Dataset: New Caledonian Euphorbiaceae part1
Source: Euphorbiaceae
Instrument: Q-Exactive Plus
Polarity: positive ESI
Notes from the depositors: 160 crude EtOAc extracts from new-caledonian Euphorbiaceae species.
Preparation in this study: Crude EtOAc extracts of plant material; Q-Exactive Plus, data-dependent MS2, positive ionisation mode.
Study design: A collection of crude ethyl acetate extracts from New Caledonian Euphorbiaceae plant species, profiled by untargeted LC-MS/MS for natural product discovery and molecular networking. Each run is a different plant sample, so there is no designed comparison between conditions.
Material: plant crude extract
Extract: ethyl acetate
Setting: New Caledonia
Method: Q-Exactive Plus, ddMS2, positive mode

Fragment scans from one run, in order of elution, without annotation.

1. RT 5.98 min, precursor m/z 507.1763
        #       m/z         I
        1   111.044        50
        2   125.060        34
        3   153.054       169
        4   265.083       999
        5   266.087        94
        6   507.178       152

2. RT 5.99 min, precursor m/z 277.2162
        #       m/z         I
        1    55.055       332
        2    67.055       777
        3    69.070       655
        4    79.055       654
        5    81.034       509
        6    81.070       975
        7    91.054       276
        8    93.070       999
        9    95.049       475
       10    95.086       625
       11   105.070       391
       12   107.086       666
       13   109.101       288
       14   119.086       323
       15   121.101       302
       16   133.101       422
       17   151.111       288
       18   277.216       384

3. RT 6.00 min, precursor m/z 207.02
        #       m/z         I
        1   115.964       999
        2   116.972        34
        3   133.975       234
        4   148.052        27
        5   151.075       160
        6   156.990        22
        7   179.070       139
        8   184.002        28
        9   191.034        31
       10   192.041        64

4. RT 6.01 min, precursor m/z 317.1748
        #       m/z         I
        1    55.055       174
        2    97.101       203
        3   147.080       999
        4   159.080       169
        5   161.060       307
        6   173.060       891
        7   173.095       141
        8   175.075       961
        9   187.075       549
       10   189.091       231
       11   201.091       195
       12   215.106       206
       13   230.130       217
       14   243.102       148
       15   243.138       151
       16   275.127       158
       17   285.149       175
       18   317.175       893

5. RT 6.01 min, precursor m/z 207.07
        #       m/z         I
        1   115.964       999
        2   116.973        32
        3   133.975       223
        4   148.052        23
        5   151.075       154
        6   163.039        20
        7   165.991        21
        8   179.070       153
        9   184.001        33
       10   191.034        26
       11   192.041        60

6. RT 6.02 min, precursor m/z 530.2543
        #       m/z         I
        1   189.054       999
        2   190.058        47
        3   203.070       174
        4   217.085        33
        5   229.086        40
        6   255.100        71
        7   269.118        28
        8   283.131        68
        9   377.102        47

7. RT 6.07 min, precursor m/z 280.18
        #       m/z         I
        1   195.117       350
        2   211.112       606
        3   212.115       143
        4   218.109       130
        5   219.117       271
        6   220.122       116
        7   221.096       312
        8   221.132       293
        9   223.112       999
       10   224.115       270
       11   235.112       117
       12   235.148       254
       13   236.119       199
       14   237.127       488
       15   238.131       125
       16   246.140       172
       17   261.164       410
       18   262.167       164

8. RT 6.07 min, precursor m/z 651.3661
        #       m/z         I
        1   337.177       999
        2   338.180       102
        3   651.365       286

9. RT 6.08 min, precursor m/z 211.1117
        #       m/z         I
        1   119.957        10
        2   155.085        19
        3   167.085        14
        4   168.093        34
        5   169.101        12
        6   178.077        10
        7   181.064        78
        8   181.100         7
        9   182.068         8
       10   183.117        38
       11   193.101        30
       12   194.104         5
       13   195.080        48
       14   196.088       215
       15   197.092        23
       16   211.112       999

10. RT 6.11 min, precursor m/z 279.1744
        #       m/z         I
        1    81.070       136
        2    95.086       145
        3   149.023       176
        4   195.117       364
        5   211.112       671
        6   218.109       134
        7   219.117       274
        8   221.096       295
        9   221.132       360
       10   223.111       999
       11   235.112       140
       12   235.148       267
       13   236.119       178
       14   237.127       447
       15   237.163       138
       16   246.140       222
       17   261.163       508
       18   279.174       413

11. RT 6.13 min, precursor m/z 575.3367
        #       m/z         I
        1    95.086       120
        2   121.101       118
        3   123.081       254
        4   137.060       108
        5   153.055       300
        6   165.127       999
        7   167.070       117
        8   177.055       118
        9   189.091       123
       10   201.091       238
       11   217.086       111
       12   219.101       111
       13   245.117       146
       14   271.096       411
       15   273.112       108
       16   303.159       155
       17   423.216       182
       18   489.264       255

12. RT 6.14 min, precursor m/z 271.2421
        #       m/z         I
        1    81.070       365
        2    95.086       379
        3   107.086       280
        4   109.101       354
        5   119.086       203
        6   121.101       280
        7   123.117       299
        8   135.117       258
        9   147.117       200
       10   149.132       271
       11   159.117       213
       12   161.132       250
       13   175.148       220
       14   187.148       215
       15   189.164       199
       16   201.164       308
       17   215.179       449
       18   271.242       999

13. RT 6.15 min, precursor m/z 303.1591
        #       m/z         I
        1   147.080       135
        2   153.055       189
        3   167.070       335
        4   173.060       129
        5   175.075       178
        6   187.075       317
        7   201.091       288
        8   205.086       216
        9   217.086       182
       10   225.127       239
       11   229.086       193
       12   229.122       242
       13   243.138       789
       14   253.122       143
       15   271.133       146
       16   273.149       323
       17   285.148       140
       18   303.159       999

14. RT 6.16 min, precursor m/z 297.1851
        #       m/z         I
        1    69.070       522
        2    81.070       484
        3    83.086       403
        4    95.086       595
        5   109.101       492
        6   121.101       349
        7   147.080       815
        8   173.096       536
        9   185.096       343
       10   189.091       421
       11   199.111       536
       12   211.111       642
       13   213.091       452
       14   213.127       790
       15   227.107       413
       16   241.122       360
       17   279.174       519
       18   297.184       999

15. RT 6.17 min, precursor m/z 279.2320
        #       m/z         I
        1    55.019       175
        2    55.055       209
        3    67.055       755
        4    69.070       283
        5    79.055       164
        6    81.070       873
        7    93.070       291
        8    95.086       999
        9   107.086       226
       10   109.101       493
       11   121.101       242
       12   125.096       208
       13   135.117       182
       14   149.023       277
       15   211.111       252
       16   223.111       503
       17   237.127       345
       18   261.163       212

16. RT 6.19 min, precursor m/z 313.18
        #       m/z         I
        1    69.034       141
        2   147.080       999
        3   159.080       149
        4   161.096       823
        5   185.096       152
        6   189.091       128
        7   199.112       138
        8   211.112       227
        9   213.092       125
       10   213.127       303
       11   215.106       126
       12   223.111       189
       13   225.127       266
       14   227.107       179
       15   227.143       208
       16   267.174       163
       17   295.169       212
       18   313.181       382

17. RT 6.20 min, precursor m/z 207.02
        #       m/z         I
        1   115.964       999
        2   116.973        36
        3   133.975       238
        4   142.975        21
        5   150.136        21
        6   151.075       140
        7   179.070       104
        8   184.001        34
        9   192.042        49

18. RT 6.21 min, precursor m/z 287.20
        #       m/z         I
        1    81.070       326
        2    93.070       178
        3    95.086       366
        4   107.086       249
        5   109.101       235
        6   119.086       249
        7   121.101       181
        8   123.117       173
        9   133.101       208
       10   135.080       249
       11   147.117       181
       12   159.117       178
       13   161.096       353
       14   175.111       382
       15   175.148       204
       16   199.111       532
       17   201.127       999
       18   269.225       215

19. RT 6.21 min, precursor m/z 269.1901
        #       m/z         I
        1    69.071       124
        2    81.070       151
        3    95.086       344
        4   109.101       281
        5   135.080       213
        6   149.096       118
        7   161.096       433
        8   173.096       176
        9   175.111       304
       10   185.096       291
       11   187.112       226
       12   199.112       999
       13   213.127       644
       14   226.134       115
       15   227.143       334
       16   240.150       215
       17   241.158       114
       18   269.189       648

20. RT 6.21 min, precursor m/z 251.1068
        #       m/z         I
        1    73.047        26
        2    81.070         7
        3    91.058        41
        4    95.086         6
        5   205.101        15
        6   218.072        13
        7   221.060         7
        8   223.111        14
        9   233.096       197
       10   234.100        23
       11   236.083       195
       12   237.087        19
       13   251.106       999

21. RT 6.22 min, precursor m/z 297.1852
        #       m/z         I
        1    57.071       661
        2    67.055       769
        3    69.070       721
        4    81.070       955
        5    83.086       453
        6    95.086       994
        7   107.086       407
        8   109.101       818
        9   121.102       408
       10   147.080       525
       11   169.122       797
       12   189.091       343
       13   199.111       358
       14   211.111       515
       15   213.127       630
       16   227.107       424
       17   279.175       493
       18   297.185       999

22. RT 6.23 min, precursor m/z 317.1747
        #       m/z         I
        1    55.055       157
        2    97.101       156
        3   147.080       999
        4   159.080       154
        5   161.059       357
        6   173.060       813
        7   173.096       135
        8   175.075       946
        9   187.075       593
       10   189.091       176
       11   197.096       129
       12   201.091       285
       13   215.107       219
       14   230.130       168
       15   243.101       182
       16   275.127       145
       17   285.149       137
       18   317.174       834

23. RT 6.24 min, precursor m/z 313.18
        #       m/z         I
        1    57.070       266
        2    95.086       238
        3   147.080       999
        4   161.096       907
        5   185.096       306
        6   189.091       282
        7   197.096       270
        8   199.111       232
        9   201.091       244
       10   211.111       241
       11   213.127       378
       12   218.868       357
       13   223.111       234
       14   225.127       366
       15   227.142       280
       16   267.173       258
       17   295.168       360
       18   313.179       649

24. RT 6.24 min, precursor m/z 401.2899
        #       m/z         I
        1    57.071       999
        2    67.055       202
        3    69.034        76
        4    69.070       191
        5    71.086       853
        6    81.034        92
        7    81.070       370
        8    83.086       356
        9    85.102       576
       10    95.086       726
       11    97.029       838
       12    97.101       200
       13    99.044       194
       14   109.029       108
       15   109.101       350
       16   123.117       183
       17   127.039       166
       18   283.262       152

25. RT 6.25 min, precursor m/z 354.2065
        #       m/z         I
        1   123.117        65
        2   199.063       144
        3   200.070       124
        4   226.086       155
        5   230.081       999
        6   231.084        53
        7   238.086       200
        8   240.101       124
        9   241.109        95
       10   244.096        79
       11   266.117       902
       12   267.122       109
       13   272.128       159
       14   284.128       101
       15   294.148       265
       16   308.164        88
       17   323.187        85
       18   354.206       560

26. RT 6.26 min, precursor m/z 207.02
        #       m/z         I
        1   115.964       999
        2   116.973        29
        3   133.975       245
        4   148.052        21
        5   151.075       116
        6   179.070        82
        7   184.002        41
        8   192.041        37

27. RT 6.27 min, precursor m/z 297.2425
        #       m/z         I
        1    55.055        73
        2    57.034        77
        3    57.071       203
        4    67.055       154
        5    69.071       117
        6    71.086       190
        7    81.070       251
        8    83.086        87
        9    95.086       310
       10    97.102        68
       11   109.101       157
       12   121.101        90
       13   123.117        55
       14   141.127        73
       15   147.080        64
       16   169.159       224
       17   183.138       999
       18   251.237        79

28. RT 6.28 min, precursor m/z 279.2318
        #       m/z         I
        1    57.071       595
        2    67.055       651
        3    69.070       209
        4    71.086       588
        5    79.055       135
        6    81.070       999
        7    83.086       173
        8    93.070       264
        9    95.086       725
       10   107.086       192
       11   109.101       299
       12   121.101       277
       13   123.117       224
       14   135.117       187
       15   141.127       167
       16   149.023       147
       17   183.138       836
       18   279.231       133

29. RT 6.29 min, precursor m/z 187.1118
        #       m/z         I
        1    79.055        34
        2    88.022        48
        3   118.968        24
        4   119.975        44
        5   121.065        22
        6   131.085       129
        7   141.070        35
        8   145.065        67
        9   145.101        25
       10   146.073        31
       11   154.078        24
       12   158.073       228
       13   159.080       459
       14   159.117       141
       15   160.084        22
       16   169.101        60
       17   172.088       310
       18   187.112       999

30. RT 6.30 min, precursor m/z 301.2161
        #       m/z         I
        1    81.070       124
        2    95.086       126
        3   109.101        92
        4   123.117       251
        5   147.080       999
        6   149.096       207
        7   159.080       142
        8   161.096       132
        9   173.096       197
       10   175.112       110
       11   185.096       138
       12   187.111       224
       13   199.112       206
       14   201.127        97
       15   213.128       121
       16   241.159        83
       17   283.206        83
       18   301.215       160
